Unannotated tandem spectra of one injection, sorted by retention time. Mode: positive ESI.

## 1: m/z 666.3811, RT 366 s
peak_mz = [113.0591,123.0404,123.0806,137.0568,152.0785,153.0537,179.0682,181.0823,193.0849,223.0953,251.1257,255.1171,266.1494,267.1192,280.1643,293.1423,295.1511,309.1652,311.2924,323.1422,337.1748,365.1922,369.1935,407.2407,408.2409,421.2523,423.2314,663.4700];
relInt = [8.8,18.4,10.2,15.0,9.0,7.9,8.5,15.2,7.5,8.0,7.9,8.4,11.9,17.3,8.3,8.7,30.4,18.0,8.5,8.1,7.8,9.0,7.9,100.0,23.2,21.4,9.5,13.2];

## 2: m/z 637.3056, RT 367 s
peak_mz = [123.0411,123.0798,137.0549,147.1152,181.0823,223.0959,235.1331,237.1103,239.0471,239.0910,325.1573,329.1530,337.0243,337.1638,338.0285,341.1572,365.1899,369.2980,393.0868,394.0945,469.1207,525.1801,526.1901,581.2446,582.2476,583.2467,634.4407,637.3052];
relInt = [14.8,11.0,7.4,10.8,5.4,5.8,6.1,11.4,8.0,5.5,6.2,5.2,33.3,6.5,7.2,5.6,5.5,5.6,39.3,7.1,12.0,53.1,8.5,100.0,31.4,5.7,6.2,20.8];

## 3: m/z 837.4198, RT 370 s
peak_mz = [97.0643,123.0399,123.0787,137.0573,157.0839,177.0883,179.1078,193.0830,195.0992,197.0729,223.0968,237.1060,239.1261,251.1221,253.1064,255.1188,263.1248,295.1519,397.1882,425.2064,443.2207,461.3526,551.3164,552.3182,608.3798,777.4006,835.4503,837.4175];
relInt = [9.2,18.6,11.7,20.9,8.3,12.7,11.9,10.1,12.2,10.6,9.2,11.3,8.8,11.8,8.6,16.2,8.3,8.6,10.4,14.2,12.0,8.5,53.9,18.6,14.7,12.8,8.3,100.0];

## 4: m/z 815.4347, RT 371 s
peak_mz = [121.1003,123.0409,137.0561,163.0370,163.1471,179.0337,184.0721,189.1630,190.1704,191.1790,197.0793,207.0659,221.0819,237.1081,255.1222,273.1130,351.1926,369.2069,370.2106,371.2141,385.1938,387.2154,388.2191,781.4337];
relInt = [5.4,3.4,3.7,3.5,3.1,10.4,5.9,10.9,6.2,5.7,3.3,10.3,4.5,3.6,4.3,7.8,7.8,100.0,26.1,4.4,3.6,18.3,5.2,3.2];

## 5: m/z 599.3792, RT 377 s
peak_mz = [169.0487,204.1375,230.1169,232.1325,233.1365,247.0957,248.1274,257.0808,258.1123,260.1273,275.0907,276.1228,277.1253,278.1379,285.0763,294.1335,295.1398,303.1583,304.1184,322.1288,323.1315,331.1539,332.1577,349.1654,378.1924,379.1967,548.3208,596.3803];
relInt = [20.9,16.3,50.9,83.8,13.5,11.8,16.8,17.4,9.2,13.6,14.0,80.9,12.8,13.7,7.4,37.3,6.7,12.2,42.6,100.0,17.5,52.1,9.1,12.5,30.2,7.1,24.1,7.2];

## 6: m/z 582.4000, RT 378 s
peak_mz = [136.0749,169.0483,179.0337,202.1224,203.1067,204.1382,220.1332,230.1171,231.1199,232.1324,233.1369,248.1270,258.1117,260.0911,260.1277,274.1065,276.1229,277.1248,278.1377,294.1337,302.1019,303.1052,304.1177,320.1122,322.1286,323.1341,332.1844,376.1765];
relInt = [5.5,13.1,36.6,14.6,8.1,20.2,5.2,100.0,15.1,74.7,11.2,16.6,13.2,9.3,7.7,9.4,70.2,10.2,7.8,26.8,53.8,9.9,26.1,7.2,33.0,6.8,8.2,8.4];

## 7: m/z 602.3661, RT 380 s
peak_mz = [123.0408,123.0821,137.0572,181.0847,195.0979,197.0788,209.0892,223.1103,237.0917,251.1061,252.1117,276.1213,279.1017,279.1550,285.0752,295.1554,307.0952,325.1782,329.1584,341.1538,353.1747,354.1758,381.1682,428.2430,546.3036,547.3056,548.3179,602.3667];
relInt = [2.4,1.6,2.1,2.2,2.4,3.3,2.6,2.4,6.7,6.9,2.5,1.9,5.4,3.9,1.8,1.7,4.2,2.0,1.6,2.5,11.4,1.5,3.1,2.5,12.5,4.0,4.7,100.0];

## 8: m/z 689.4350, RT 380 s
peak_mz = [123.0411,181.0833,197.0776,236.1284,237.1059,251.1065,252.1102,255.1217,265.0854,279.1013,297.1140,307.0973,324.1221,325.1792,329.1556,335.1657,353.1742,354.1795,381.1715,382.1727,385.1833,398.1993,427.2461,472.2728,517.3247,633.3724,686.4505,689.4360];
relInt = [1.9,2.1,1.9,2.0,2.1,8.5,1.8,3.7,3.2,6.4,3.1,9.4,3.5,4.3,2.7,2.0,12.0,2.5,6.7,1.8,1.7,2.6,2.7,3.6,3.6,7.4,2.2,100.0];

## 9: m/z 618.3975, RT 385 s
peak_mz = [105.0330,123.0412,123.0801,137.0569,159.0791,197.0767,199.0775,209.0787,255.1227,267.1013,295.0977,315.1261,329.1588,331.9507,369.1681,397.1639,415.9753,475.9928,477.9930,488.2602,540.0050,558.0181,560.3151,561.3225,562.3362,563.3375,616.3825,618.3977];
relInt = [1.4,1.8,0.8,1.2,1.5,0.8,0.8,0.9,1.0,1.2,2.3,1.1,1.5,0.8,2.5,0.9,1.0,1.0,1.6,0.8,5.2,1.5,1.8,1.2,7.3,1.6,23.4,100.0];

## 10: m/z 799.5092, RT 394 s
peak_mz = [123.0414,137.0554,137.0952,181.0837,184.0727,193.0839,195.0995,209.0787,221.1138,279.1570,280.1584,360.2158,369.1943,407.2426,429.2030,430.2074,488.2961,503.2732,504.2776,577.3502,578.3522,652.4291,663.4075,664.4120,665.4112,743.4474,797.4954,799.5082];
relInt = [3.5,2.6,1.3,1.7,8.4,1.3,1.9,1.6,1.3,9.1,1.3,1.9,1.8,6.2,2.7,1.8,2.8,1.9,2.6,1.7,3.3,1.9,14.6,5.3,1.7,1.8,2.8,100.0];

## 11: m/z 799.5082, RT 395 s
peak_mz = [91.0396,123.0409,151.0720,181.0805,184.0725,219.1215,266.1473,279.1559,280.1612,360.2121,407.2399,408.2434,409.2463,488.2982,489.3019,490.3052,663.4067,664.4084,665.4116,799.5085];
relInt = [1.5,1.3,3.0,1.5,3.3,2.7,2.0,8.7,1.7,2.3,36.4,8.4,1.2,28.0,7.9,1.3,14.1,5.3,1.4,100.0];

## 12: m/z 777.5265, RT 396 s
peak_mz = [123.0410,197.0757,323.1761,324.1576,325.1660,341.1886,351.1694,353.1881,369.1822,370.1834,371.1991,397.1784,399.1927,415.1865,417.2078,425.1716,427.2564,443.1801,444.1829,445.2698,461.1917,471.2477,473.2634,517.2524,529.3284,530.3309,545.3248,573.3163];
relInt = [20.6,10.7,14.7,13.2,12.3,11.0,16.1,17.2,53.5,10.8,26.2,51.7,20.1,47.3,11.0,26.7,14.8,100.0,22.3,42.3,16.0,23.1,17.5,29.4,43.1,12.4,11.0,19.2];

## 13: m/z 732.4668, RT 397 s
peak_mz = [602.3317,676.4036,677.4067,730.4518,732.4669];
relInt = [0.7,5.2,2.0,6.9,100.0];

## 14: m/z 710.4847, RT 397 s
peak_mz = [256.1329,260.1284,274.1426,276.1579,284.1278,285.1307,286.1438,287.1469,302.1389,303.1409,304.1535,312.1235,314.1389,330.1339,331.1370,332.1477,348.1442,349.1487,358.1296,358.2017,376.1398,377.1428,386.1965,387.1989,394.1504,404.2076,450.2131,506.2770];
relInt = [15.9,12.0,9.5,9.3,70.5,13.9,44.7,8.8,75.2,13.5,16.8,24.8,22.4,97.7,19.3,19.5,69.2,14.1,27.3,20.5,100.0,21.6,44.9,10.5,31.7,26.5,18.0,12.7];

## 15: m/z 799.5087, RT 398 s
peak_mz = [137.0564,151.0735,181.0820,184.0731,195.0992,401.2082,402.2144,407.2418,408.2446,429.2011,430.2043,447.2135,448.2163,475.2782,488.2988,503.2772,504.2791,505.2831,549.3539,550.3527,577.3470,578.3508,579.3571,651.4221,652.4270,653.4211,663.3986,799.5096];
relInt = [7.3,6.6,6.3,13.4,6.8,8.1,5.8,24.2,8.1,36.6,18.5,10.3,10.5,8.0,17.1,24.1,29.7,8.6,6.2,12.1,50.6,52.6,20.3,12.3,21.8,15.0,6.5,100.0];

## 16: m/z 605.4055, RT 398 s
peak_mz = [123.0399,137.0579,163.0740,181.0848,221.0944,225.1260,235.1125,237.0900,239.1078,249.0902,251.1065,253.1232,263.1068,264.1113,267.1018,281.1169,282.1192,291.1015,292.1051,299.1330,309.1121,310.1139,337.1769,355.1899,365.1772,383.1862,429.2664,603.4921];
relInt = [15.0,9.3,10.1,10.3,16.4,10.1,21.4,13.4,10.4,20.6,14.7,23.8,32.4,10.0,24.3,100.0,22.2,34.3,8.3,9.8,96.5,24.0,10.0,23.4,22.3,12.3,8.7,8.3];

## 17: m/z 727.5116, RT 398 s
peak_mz = [284.1277,286.1446,302.1392,303.1427,304.1527,312.1226,314.1385,330.1341,331.1382,332.1503,348.1446,349.1483,358.1291,358.2005,374.1243,376.1393,377.1431,386.1961,394.1498,404.2076,450.2128,460.2703,506.2764,602.3329,636.4133,674.3879,675.3900,676.4034];
relInt = [40.4,23.8,47.7,9.5,10.6,15.5,16.7,67.1,12.1,15.0,58.1,13.5,22.3,16.4,16.5,100.0,23.1,44.0,32.7,29.6,24.0,14.3,24.8,11.6,12.6,46.5,13.5,85.5];

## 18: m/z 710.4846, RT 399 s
peak_mz = [256.1328,260.0915,284.1280,285.1316,286.1430,300.1224,302.1393,303.1418,312.1239,314.1389,328.1187,330.1339,331.1370,332.1498,346.1284,348.1441,358.1298,358.2022,374.1246,376.1391,377.1439,384.1811,386.1968,387.2007,394.1507,404.2065,430.1874,460.2717];
relInt = [32.3,21.4,100.0,20.2,36.6,19.1,79.2,14.7,29.3,14.8,20.0,96.3,18.6,17.3,17.9,49.3,19.0,49.1,47.1,67.2,17.6,14.5,71.9,21.1,19.6,22.9,20.7,26.1];

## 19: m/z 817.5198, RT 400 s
peak_mz = [97.0638,123.0415,137.0563,181.0833,197.0783,209.0792,237.1108,253.1052,255.1265,265.1062,279.1617,295.1521,307.1872,311.1463,341.1590,387.1996,407.2466,415.1928,425.2140,455.2176,459.2176,645.4072,664.4166,761.4597,762.4626,814.5287,815.5369,817.5202];
relInt = [1.0,1.7,1.4,2.6,1.1,1.9,2.0,2.0,1.4,0.9,1.2,1.4,0.9,0.8,0.9,1.3,1.0,1.2,1.1,1.1,1.1,0.9,1.3,3.5,1.6,3.7,1.4,100.0];

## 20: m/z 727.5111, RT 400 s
peak_mz = [123.0398,137.0581,181.0834,209.0767,237.1077,255.1225,279.1567,284.1254,311.1447,330.1344,358.2012,369.1871,374.1240,376.1396,385.1856,386.1989,404.2051,430.1837,460.2753,496.2934,506.3509,560.3196,600.3176,674.3890,675.3833,676.3991,724.4644,725.4651];
relInt = [22.3,12.2,11.6,9.4,14.2,11.2,29.2,19.0,10.5,20.5,25.3,12.4,19.4,18.1,15.3,27.3,9.5,12.1,21.4,14.2,9.9,14.9,11.6,100.0,20.4,20.8,36.8,27.1];

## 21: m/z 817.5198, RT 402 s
peak_mz = [123.0414,137.0578,165.0518,177.0867,181.0831,181.1212,193.0818,197.0785,209.0773,211.0930,221.1167,253.1076,253.1414,255.1181,267.1203,271.1181,367.1753,385.1828,387.1934,407.2383,408.2397,441.2117,443.2254,477.3206,761.4547,814.5326,815.5225,817.5197];
relInt = [13.9,9.7,4.9,4.9,10.1,4.5,7.0,6.7,7.6,8.1,6.2,9.2,6.6,7.5,7.9,4.7,6.2,7.4,5.1,5.1,6.2,5.1,5.4,7.9,5.9,23.0,8.2,100.0];

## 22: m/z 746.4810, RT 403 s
peak_mz = [688.4026,690.4177,744.4651,746.4800];
relInt = [4.9,3.8,82.5,100.0];

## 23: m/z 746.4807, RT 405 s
peak_mz = [357.1495,688.4041,690.4158,691.4200,744.4662,746.4797];
relInt = [2.6,4.0,4.7,2.2,66.2,100.0];

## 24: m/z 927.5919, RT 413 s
peak_mz = [91.0385,123.0391,123.0802,151.0730,195.0984,219.1233,266.1479,279.1561,280.1624,347.2069,360.2145,407.2400,408.2426,409.2463,488.2953,501.2227,502.2231,616.3833,617.3830,637.4308,663.4091,664.4092,705.4288,706.4294,707.4374,780.5158,925.6074,927.5928];
relInt = [1.3,1.8,0.9,3.4,0.9,5.9,4.9,6.8,1.0,3.2,1.7,11.8,4.1,0.9,2.3,1.7,1.3,12.6,3.5,0.9,3.9,1.6,2.2,1.3,0.9,0.9,1.9,100.0];

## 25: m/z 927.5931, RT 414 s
peak_mz = [123.0407,137.0579,151.0743,169.0827,193.0830,197.0795,219.1220,251.1240,266.1494,279.1583,295.1526,347.2062,360.2145,407.2403,408.2454,409.2444,501.2253,502.2258,616.3820,617.3858,618.3867,663.4082,664.4104,705.4323,706.4338,871.5271,925.6196,927.5930];
relInt = [1.3,0.9,2.3,1.1,1.2,0.9,5.7,0.9,3.1,3.5,0.9,3.1,1.5,17.8,4.8,0.9,1.0,0.9,18.7,6.5,1.3,3.8,1.5,0.9,0.9,1.0,1.5,100.0];

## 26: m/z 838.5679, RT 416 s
peak_mz = [310.1435,328.1547,338.1381,356.1485,358.1639,374.1607,384.1447,385.1477,402.1545,403.1584,412.2116,420.1659,421.1685,430.1499,430.2216,440.2065,448.1605,449.1642,458.2179,459.2209,476.2280,504.2233,505.2275,514.2797,515.2820,532.2924,578.2961,634.3586];
relInt = [8.6,7.9,21.4,37.7,9.1,19.2,54.5,13.9,100.0,27.5,9.0,37.0,8.3,25.1,9.0,17.4,47.9,11.5,47.0,14.5,12.8,25.9,9.3,35.1,10.6,11.7,8.0,10.4];

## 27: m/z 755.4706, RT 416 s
peak_mz = [123.0408,123.0811,124.9984,137.0555,184.0725,197.0764,209.0788,223.0948,251.1224,253.1015,255.0663,255.1224,257.0804,273.0770,295.1520,319.0822,329.1462,357.1310,369.1891,397.1831,403.2116,405.2261,431.2081,439.1968,699.4088,700.4092,753.4575,755.4713];
relInt = [1.6,0.7,0.7,1.3,21.4,0.7,0.8,1.0,0.7,0.8,0.7,0.7,0.9,0.7,0.7,0.7,1.2,1.1,0.7,0.9,0.8,0.9,0.9,0.8,3.2,1.5,1.9,100.0];

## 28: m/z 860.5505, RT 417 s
peak_mz = [802.4730,804.4865,805.4889,858.5346,860.5502];
relInt = [0.9,3.1,1.2,22.6,100.0];

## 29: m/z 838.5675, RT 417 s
peak_mz = [310.1439,328.1537,338.1386,356.1492,357.1531,374.1593,384.1450,385.1457,402.1546,403.1576,412.2109,420.1661,421.1667,430.1497,430.2206,440.2057,448.1595,449.1655,458.2171,459.2211,476.2296,486.2864,504.2223,514.2802,515.2855,532.2910,588.3562,634.3614];
relInt = [11.8,11.1,28.7,37.5,10.6,23.7,57.1,12.2,100.0,23.5,15.3,34.5,9.6,19.8,10.8,20.2,44.7,10.6,51.8,14.7,11.1,12.4,22.7,40.1,14.2,15.0,11.4,9.7];

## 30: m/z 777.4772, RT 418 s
peak_mz = [123.0408,123.0800,137.0574,179.1039,181.0833,195.0990,209.0786,255.1180,267.1213,279.1558,281.1360,295.1154,321.0967,329.1569,339.1084,367.1070,377.1610,387.2054,423.1626,459.2190,665.3527,721.4128,722.4153,723.4268,724.4335,774.5104,775.5156,777.4769];
relInt = [1.5,0.6,0.6,0.7,0.9,0.7,0.6,1.1,0.7,0.8,0.6,0.6,0.9,0.7,0.9,0.8,1.3,0.9,0.6,0.8,0.7,5.0,1.9,3.6,1.6,1.8,2.1,100.0];

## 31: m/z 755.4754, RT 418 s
peak_mz = [123.0411,125.0218,181.0835,184.0735,273.0752,275.0901,293.1018,301.0686,303.0858,319.0816,321.0974,339.1097,347.0746,349.0926,357.1312,359.1489,365.0903,367.1019,375.1446,377.1596,393.1540,395.1663,421.1499,431.2061,433.2213,451.2322,753.4564,755.4710];
relInt = [8.2,4.7,4.6,73.5,6.2,7.2,4.6,8.2,13.3,14.7,18.5,9.6,6.7,5.8,4.9,6.2,6.4,12.2,7.3,17.9,4.5,4.9,6.0,5.5,15.1,5.5,9.9,100.0];

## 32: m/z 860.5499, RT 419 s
peak_mz = [415.1737,416.1776,471.2383,472.2423,527.3024,528.3054,802.4713,804.4858,805.4896,858.5339,860.5496];
relInt = [3.6,1.6,4.9,1.3,4.8,1.2,1.2,2.6,1.2,36.5,100.0];

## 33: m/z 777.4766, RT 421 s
peak_mz = [123.0407,195.0999,257.0815,279.1564,331.1533,359.1476,405.2283,433.2240,507.2945,647.3444,649.3575,665.3477,677.4181,721.4142,722.4210,723.4284,724.4309,774.5137,775.5171,777.4767];
relInt = [0.7,0.6,1.0,1.7,0.5,0.6,1.4,0.9,0.6,0.6,0.6,0.6,0.5,5.2,1.8,3.1,1.3,1.4,1.3,100.0];

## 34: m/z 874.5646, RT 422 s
peak_mz = [816.4917,872.5501,874.5651];
relInt = [2.1,70.7,100.0];

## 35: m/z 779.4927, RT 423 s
peak_mz = [123.0407,137.0565,184.0723,193.0817,197.0789,255.1195,322.1635,649.3552,723.4307,724.4321,725.4364,777.4761,779.4922];
relInt = [0.8,0.8,3.3,0.7,0.6,0.6,1.0,1.0,4.2,2.1,0.7,8.8,100.0];

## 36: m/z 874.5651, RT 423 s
peak_mz = [872.5508,874.5649];
relInt = [76.7,100.0];

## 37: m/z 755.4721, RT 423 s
peak_mz = [123.0416,184.0728,193.0822,209.0775,229.0851,255.1215,257.0809,258.0855,275.0932,303.0858,303.1573,321.0984,331.1537,332.1551,349.1644,359.1487,377.1563,377.2316,405.2271,406.2301,433.2230,434.2247,479.2985,507.2943,699.4117,700.4056,753.4529,755.4711];
relInt = [1.0,11.8,0.8,1.2,2.6,1.0,8.2,0.9,2.0,1.3,2.1,0.8,5.1,1.0,1.2,2.6,1.1,1.1,5.5,0.8,3.9,0.8,2.1,2.5,3.4,0.9,2.0,100.0];

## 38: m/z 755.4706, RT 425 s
peak_mz = [123.0411,137.0560,181.0827,184.0730,185.0778,237.1113,255.1208,267.1182,295.1528,303.1608,625.3343,699.4122,700.4073,753.4528,755.4712];
relInt = [0.5,0.7,0.8,8.4,0.7,0.8,0.7,0.5,0.6,0.7,0.6,3.6,1.5,1.2,100.0];

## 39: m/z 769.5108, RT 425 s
peak_mz = [181.0489,269.0805,287.0916,289.1060,305.1026,315.0861,316.0893,317.1020,333.0972,334.1004,335.1122,343.1545,351.1071,352.1112,361.0922,361.1656,371.1480,379.1017,380.1062,389.1600,390.1644,407.1706,435.1659,445.2224,446.2251,463.2332,519.2962,767.4708];
relInt = [12.1,21.2,30.4,13.5,17.3,61.7,11.9,15.5,100.0,22.1,10.8,20.9,49.9,12.2,23.3,12.0,28.6,60.3,12.1,63.7,15.3,14.7,25.4,59.0,15.5,19.3,15.1,13.9];

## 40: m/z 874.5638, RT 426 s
peak_mz = [137.0563,181.0841,195.0979,605.4001,619.4136,791.4954,872.5513,874.5659];
relInt = [3.8,3.3,3.8,3.5,4.6,6.6,100.0,62.0];

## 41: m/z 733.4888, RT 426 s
peak_mz = [123.0409,137.0569,159.0798,195.0991,207.0659,209.0788,211.0761,255.1171,279.1382,289.1213,307.1329,308.1385,325.1443,335.1279,337.1375,353.1386,354.1428,363.1211,371.1527,381.1339,381.2056,382.1385,399.1438,409.2026,410.2054,455.2047,511.2705,733.4885];
relInt = [16.7,8.7,11.7,8.4,9.6,9.4,19.3,10.4,11.5,15.4,25.4,10.1,11.4,29.1,8.2,52.1,16.8,29.9,16.1,100.0,16.2,31.0,19.4,43.7,13.9,16.6,11.4,9.6];

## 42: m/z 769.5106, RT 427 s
peak_mz = [181.0485,269.0805,271.0954,287.0910,289.1064,305.1017,315.0865,317.1033,333.0967,334.1004,343.1545,351.1076,352.1092,361.0911,361.1652,371.1490,379.1021,380.1059,389.1598,390.1633,407.1697,417.2280,435.1660,445.2228,446.2245,463.2325,519.2964,767.4711];
relInt = [9.5,26.7,9.9,30.3,14.4,19.7,57.7,13.4,100.0,16.4,25.0,55.3,11.0,20.1,13.7,27.4,59.6,10.5,73.4,16.0,13.2,11.8,23.5,60.0,17.0,15.5,15.5,12.5];

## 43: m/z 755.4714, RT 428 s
peak_mz = [122.0961,123.0406,123.0786,137.0561,139.0748,164.0799,181.0828,184.0728,195.0988,197.0776,207.1008,209.0752,211.0925,221.1143,237.1111,251.1280,253.1085,255.1214,267.1184,295.1522,323.1461,329.1550,381.1868,383.1657,385.1823,405.2272,425.2108,755.4730];
relInt = [5.8,19.1,6.7,14.9,4.8,5.0,11.3,100.0,7.4,6.6,5.5,7.3,5.6,5.0,9.3,4.6,6.6,7.7,5.9,5.9,4.7,5.8,5.3,6.6,6.4,6.0,5.4,70.3];

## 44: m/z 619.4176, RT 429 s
peak_mz = [123.0403,123.0800,137.0552,193.0847,195.0970,197.0781,209.0759,211.0945,235.1295,237.1091,255.1225,277.1371,313.1577,329.1564,393.9687,455.9837,475.9947,477.9889,540.0049,558.0096,561.3391,563.3544,565.3640,617.3159,617.3990,617.4810,617.5381,619.4188];
relInt = [5.8,1.8,2.5,1.8,2.2,2.5,1.7,2.4,1.8,1.9,3.4,2.0,2.2,5.3,3.0,2.5,3.5,4.6,11.1,5.0,1.7,2.8,2.2,1.8,14.2,2.2,2.1,100.0];

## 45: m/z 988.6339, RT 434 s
peak_mz = [932.5700,933.5771,986.6191,988.6343];
relInt = [1.2,0.6,8.3,100.0];

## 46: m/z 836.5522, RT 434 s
peak_mz = [123.0417,137.0556,195.0993,223.0917,237.1101,362.2328,410.1956,456.2049,456.2725,484.2693,502.2779,558.3405,559.3447,586.3367,587.3409,614.3307,632.3439,632.4138,633.3445,660.4130,688.4059,689.4100,690.4110,734.4822,735.4867,762.4789,763.4804,836.5527];
relInt = [3.5,2.2,2.6,2.1,2.1,3.5,2.4,2.1,2.0,5.3,2.0,5.8,2.3,4.2,2.2,3.9,6.8,5.9,2.9,5.4,29.4,14.6,2.8,13.0,6.3,3.8,2.2,100.0];

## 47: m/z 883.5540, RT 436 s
peak_mz = [122.0959,123.0407,137.0565,179.0655,181.0838,193.0833,195.0979,197.0752,209.0779,221.1150,237.1121,255.1209,267.1198,453.2161,827.4962,828.4922,881.5411,881.6349,883.5539];
relInt = [0.5,1.2,0.6,0.5,0.7,0.6,1.0,0.7,0.7,0.6,0.9,0.7,0.5,0.7,1.6,1.2,8.4,2.4,100.0];

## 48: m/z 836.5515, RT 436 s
peak_mz = [238.1083,410.1950,428.2056,456.2027,459.2169,484.2684,485.2766,486.2847,512.2637,513.2620,530.2739,558.3447,559.3473,586.3370,587.3398,614.3348,632.3427,632.4129,660.4111,661.4144,688.4040,689.4109,690.4119,734.4850,735.4866,762.4758,763.4823,836.5514];
relInt = [2.5,2.8,2.1,1.9,1.9,5.9,1.8,3.6,4.0,1.9,3.8,4.9,2.4,8.6,4.5,2.4,4.8,3.3,5.0,2.1,27.4,9.7,2.9,9.5,5.0,4.7,2.8,100.0];

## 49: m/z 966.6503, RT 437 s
peak_mz = [123.0421,410.1614,428.1682,438.1487,456.1634,457.1619,466.2213,474.1760,475.1758,484.1602,484.2309,502.1707,503.1754,512.2288,513.2272,520.1799,530.2375,540.2953,558.2287,568.2909,576.2457,577.2493,586.2996,587.3031,632.3055,633.3127,642.3620,762.4418];
relInt = [14.6,33.1,41.8,18.6,100.0,16.1,20.8,62.6,18.9,29.6,17.3,81.3,27.6,68.8,21.9,25.7,27.1,17.5,14.6,28.1,33.4,17.7,40.7,15.6,40.6,13.0,29.3,16.6];

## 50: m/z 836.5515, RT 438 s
peak_mz = [123.0405,137.0570,197.0788,237.1075,255.1224,394.2025,410.1942,438.1880,468.2760,484.2690,486.2845,512.2653,513.2644,530.2805,558.3384,586.3395,587.3443,588.3529,614.3299,632.3428,660.4076,688.4044,689.4084,734.4793,735.4852,736.4884,762.4829,836.5511];
relInt = [4.2,3.5,2.9,2.6,2.2,3.2,2.8,2.5,3.6,5.6,5.4,6.0,2.2,3.2,5.2,9.2,3.5,2.4,2.7,3.9,3.0,18.8,10.6,8.7,3.1,3.1,3.5,100.0];

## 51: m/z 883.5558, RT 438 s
peak_mz = [122.0944,123.0414,137.0539,177.0895,181.0835,195.0990,209.0779,223.0918,237.1086,251.1284,253.1005,295.1486,375.1070,385.1671,393.1265,397.1802,421.1142,443.2203,459.2347,477.2410,487.2366,505.2465,533.3113,561.3051,827.4774,881.5411,881.6307,883.5537];
relInt = [1.2,2.2,1.9,1.2,1.9,1.7,1.2,2.2,1.9,1.9,1.3,1.7,1.7,2.3,1.3,1.3,1.3,1.3,1.6,1.3,2.3,1.3,1.3,2.4,2.2,8.9,6.6,100.0];

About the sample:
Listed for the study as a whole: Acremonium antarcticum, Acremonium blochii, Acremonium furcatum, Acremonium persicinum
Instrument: impact HD
Preparation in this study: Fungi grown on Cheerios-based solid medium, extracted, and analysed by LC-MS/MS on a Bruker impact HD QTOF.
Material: fungal culture extract
Medium: Cheerios-based medium
Title: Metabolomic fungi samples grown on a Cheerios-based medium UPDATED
